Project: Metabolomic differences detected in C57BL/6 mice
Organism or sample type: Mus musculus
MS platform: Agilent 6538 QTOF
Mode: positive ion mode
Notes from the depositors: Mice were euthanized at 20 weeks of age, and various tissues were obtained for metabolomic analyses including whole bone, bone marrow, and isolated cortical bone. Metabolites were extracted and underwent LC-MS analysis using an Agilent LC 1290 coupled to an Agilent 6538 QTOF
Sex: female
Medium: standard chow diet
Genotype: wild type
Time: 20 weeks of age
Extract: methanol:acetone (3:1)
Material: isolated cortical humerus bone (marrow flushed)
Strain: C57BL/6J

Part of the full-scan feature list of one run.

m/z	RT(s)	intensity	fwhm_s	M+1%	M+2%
471.069	171	1.5e3	11	-	-
1051.603	171	1.5e3	8	-	-
331.020	171	1.4e3	15	-	-
1016.669	171	1.4e3	8	-	-
603.105	171	1.2e3	11	-	-
538.277	172	8.8e3	8	52	-
398.027	172	6.3e3	15	-	-
212.951	172	6.1e3	12	-	-
1037.590	172	5.4e3	18	54	28
174.998	172	5.0e3	14	-	-
517.344	172	3.5e3	10	-	-
234.934	172	3.2e3	10	-	-
413.997	172	3.1e3	16	-	-
483.002	172	3.0e3	14	-	-
330.021	172	3.0e3	16	-	-
599.259	172	2.6e3	19	-	-
344.997	172	2.4e3	15	-	-
417.251	172	2.4e3	10	-	-
175.118	172	2.3e3	34	-	-
467.242	172	2.2e3	16	-	-
511.311	172	1.5e3	11	-	-
650.816	172	1.4e3	14	-	-
141.912	172	1.4e3	12	-	-
566.963	172	1.3e3	7	-	-
139.910	173	8.4e3	20	-	-
527.815	173	6.0e3	11	-	-
486.264	173	5.9e3	11	61	-
493.345	173	4.7e3	11	56	-
949.538	173	3.6e3	8	51	-
427.105	173	2.8e3	10	-	-
376.039	173	2.6e3	12	-	-
510.344	173	2.6e3	25	-	-
487.315	173	2.2e3	16	-	-
527.328	173	1.9e3	10	-	-
154.056	173	1.8e3	18	-	-
583.948	173	1.8e3	7	-	-
349.943	173	1.4e3	11	-	-
472.111	175	6.2e3	16	-	-
974.619	175	5.5e3	23	-	-
968.664	175	4.0e3	11	46	-
498.977	175	2.6e3	8	-	-
557.086	175	2.6e3	15	-	-
595.332	175	2.5e3	29	-	-
165.135	175	2.3e3	20	-	-
362.897	175	2.1e3	8	-	-
141.908	175	1.8e3	11	-	-
276.898	175	1.6e3	20	-	-
361.878	175	1.4e3	18	-	-
177.107	175	1.4e3	11	-	-
626.089	175	1.2e3	10	-	-
224.888	175	1.2e3	8	-	-
507.794	176	5.3e3	19	-	-
472.104	176	5.2e3	18	25	-
541.113	176	3.2e3	20	-	-
457.134	176	2.8e3	22	-	-
639.237	176	2.3e3	11	-	-
573.899	176	1.9e3	11	-	-
233.061	176	1.9e3	8	-	-
609.098	176	1.8e3	20	-	-
505.219	177	4.7e3	11	-	-
151.126	177	4.7e3	132	-	-
459.211	177	3.3e3	14	-	-
277.917	177	2.5e3	14	-	-
458.094	177	2.4e3	19	-	-
267.073	177	2.1e3	38	-	-
268.257	177	2.0e3	10	-	-
293.893	177	1.7e3	8	-	-
625.072	177	1.4e3	12	-	-
125.937	177	1.1e3	44	-	-
537.793	179	2.7e3	20	-	-
374.119	179	2.5e3	19	-	-
642.062	179	1.2e3	12	-	-
576.376	180	3.7e3	22	-	-
526.825	180	2.9e3	14	-	-
428.105	180	2.5e3	19	-	-
527.096	180	2.1e3	14	-	-
208.916	180	2.0e3	22	-	-
677.081	180	1.4e3	14	-	-
551.828	182	8.6e3	18	-	-
147.087	182	6.5e3	54	-	-
198.125	182	4.4e3	108	-	-
549.347	182	3.8e3	20	-	-
584.369	182	3.7e3	10	-	-
556.831	182	3.1e3	16	-	-
515.361	182	2.8e3	10	-	-
511.264	182	2.3e3	15	-	-
496.091	182	1.2e3	10	-	-
1095.633	182	1.2e3	11	-	-
275.072	182	1.2e3	10	-	-
627.308	183	4.6e3	11	-	-
359.098	183	4.4e3	23	-	-
549.828	183	4.3e3	20	-	-
368.417	183	2.6e3	41	-	-
592.357	183	2.5e3	14	-	-
578.841	183	2.2e3	8	96	-
570.355	183	2.1e3	11	-	-
153.039	183	1.9e3	10	-	-
444.075	183	1.6e3	12	-	-
443.122	183	1.5e3	16	-	-
447.894	183	1.4e3	7	-	-
560.292	184	8.3e3	15	61	-
401.148	184	5.0e3	10	-	-
570.853	184	4.6e3	11	66	-
567.294	184	3.6e3	15	90	-
212.997	184	3.5e3	20	-	-
643.288	184	3.5e3	18	-	-
470.149	184	3.4e3	5	-	-
516.261	184	2.9e3	11	-	-
555.855	184	2.7e3	10	73	-
521.148	184	2.6e3	10	-	-
540.094	184	2.6e3	22	-	-
625.333	184	2.2e3	20	-	-
379.188	184	2.2e3	14	-	-
375.116	184	1.7e3	19	-	-
331.204	184	1.6e3	59	-	-
588.335	184	1.5e3	11	-	-
505.797	184	1.4e3	16	-	-
336.064	184	1.2e3	10	-	-
627.317	186	4.9e3	23	-	-
523.103	186	4.4e3	11	-	-
478.313	186	3.8e3	15	37	-
315.094	186	3.1e3	12	-	-
403.101	186	3.1e3	11	-	-
592.103	186	3.0e3	11	-	-
561.288	186	2.9e3	14	60	-
1081.617	186	2.6e3	19	69	-
719.330	186	2.2e3	10	-	-
1065.643	186	2.0e3	22	81	-
643.103	186	1.8e3	14	-	-
180.147	186	1.7e3	30	-	-
608.077	186	1.7e3	12	-	-
550.620	186	1.7e3	7	-	-
525.118	186	1.5e3	10	-	-
425.131	187	7.9e3	16	20	-
507.128	187	7.7e3	10	28	-
455.121	187	6.6e3	7	-	-
524.122	187	5.7e3	18	-	-
442.120	187	5.2e3	20	-	-
493.113	187	4.5e3	11	-	-
563.845	187	4.3e3	7	-	-
575.116	187	4.1e3	8	-	-
441.104	187	2.9e3	18	-	-
213.144	187	2.8e3	102	-	-
260.050	187	2.7e3	16	-	-
320.090	187	2.5e3	18	-	-
111.091	187	2.4e3	26	-	-
169.032	187	2.4e3	12	-	-
660.094	187	2.2e3	14	-	-
617.348	187	2.1e3	18	-	-
591.088	187	2.0e3	11	-	-
1012.691	187	1.9e3	18	51	-
429.113	187	1.6e3	16	-	-
301.079	187	1.6e3	10	-	-
728.077	187	1.5e3	7	-	-
561.099	187	1.5e3	19	-	-
578.089	187	1.5e3	19	-	-
514.091	187	1.4e3	11	-	-
659.076	187	1.4e3	12	-	-
646.078	187	1.3e3	11	-	-
705.305	187	1.2e3	8	-	-
1033.615	188	7.9e3	18	56	26
1017.642	188	7.1e3	16	53	26
459.278	188	6.1e3	11	-	-
521.823	188	5.4e3	19	-	-
411.115	188	3.7e3	18	-	-
503.235	188	3.3e3	14	-	-
589.305	188	3.2e3	11	-	-
531.857	190	5.7e3	20	62	-
135.001	190	4.6e3	16	-	-
598.391	190	3.8e3	20	89	-
554.306	190	3.2e3	15	-	-
565.217	190	3.0e3	11	-	-
479.097	190	2.4e3	15	-	-
617.227	190	2.3e3	8	-	-
268.958	190	2.2e3	12	-	-
158.092	190	1.3e3	16	-	-
500.236	191	8.0e3	5	-	-
252.987	191	6.3e3	14	-	-
532.869	191	2.6e3	20	-	-
320.974	191	1.7e3	8	-	-
548.337	192	4.2e3	7	-	-
570.862	192	3.4e3	14	-	-
214.136	192	2.6e3	26	-	-
242.283	192	2.2e3	19	-	-
464.997	192	2.1e3	26	-	-
257.108	192	1.8e3	20	-	-
126.973	192	1.4e3	23	-	-
281.080	192	1.2e3	10	-	-
329.024	194	7.1e3	20	-	-
205.063	194	6.7e3	19	-	-
523.310	194	5.8e3	25	-	-
606.380	194	4.3e3	14	70	-
531.296	194	3.6e3	22	-	-
163.125	194	2.4e3	19	-	-
437.867	194	2.0e3	16	-	-
480.864	194	1.8e3	61	-	-
302.965	194	1.6e3	18	-	-
837.787	194	1.3e3	14	-	-
144.062	194	1.3e3	8	-	-
164.925	194	1.2e3	10	-	-
